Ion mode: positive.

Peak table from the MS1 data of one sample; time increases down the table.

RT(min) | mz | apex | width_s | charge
3.01 | 239.969 | 1.0e4 | 4 | -
3.01 | 183.184 | 9.9e3 | 2 | 1
3.01 | 236.999 | 3.2e3 | 14 | -
3.01 | 331.093 | 5.5e3 | 2 | 1
3.01 | 186.036 | 3.1e3 | 188 | -
3.02 | 88.954 | 1.8e4 | 2 | -
3.02 | 318.879 | 1.1e4 | 2 | -
3.02 | 151.035 | 7.8e3 | 91 | -
3.02 | 280.099 | 7.2e3 | 3 | -
3.02 | 100.113 | 5.5e3 | 1 | -
3.02 | 88.021 | 4.1e3 | 1 | -
3.02 | 77.039 | 3.8e3 | 2 | -
3.02 | 458.858 | 3.2e3 | 2 | -
3.02 | 361.869 | 2.9e3 | 2 | -
3.02 | 275.983 | 2.5e3 | 6 | -
3.02 | 508.025 | 8.8e3 | 2 | -
3.02 | 271.913 | 3.2e3 | 4 | -
3.02 | 691.334 | 2.8e3 | 4 | -
3.03 | 507.775 | 8.0e3 | 2 | 2
3.03 | 282.907 | 3.7e3 | 7 | -
3.03 | 266.214 | 3.6e3 | 2 | -
3.03 | 676.700 | 3.5e3 | 2 | 3
3.03 | 508.530 | 2.6e3 | 3 | -
3.04 | 608.385 | 3.9e3 | 2 | -
3.04 | 626.590 | 2.6e3 | 2 | 2
3.04 | 626.844 | 3.6e3 | 3 | -
3.04 | 271.920 | 3.1e3 | 3 | -
3.05 | 408.212 | 2.7e3 | 3 | -
3.05 | 478.293 | 3.8e3 | 3 | -
3.06 | 696.071 | 4.2e3 | 3 | -
3.06 | 360.213 | 5.4e3 | 2 | -
3.06 | 695.819 | 4.0e3 | 2 | 2
3.06 | 498.803 | 3.9e3 | 2 | 2
3.06 | 927.090 | 3.9e3 | 3 | 3
3.06 | 642.732 | 3.3e3 | 2 | -
3.06 | 642.934 | 3.1e3 | 2 | -
3.06 | 695.570 | 2.7e3 | 3 | 1
3.07 | 996.591 | 2.7e3 | 2 | -
3.08 | 258.215 | 2.2e4 | 2 | 2
3.08 | 515.417 | 8.8e3 | 2 | 1
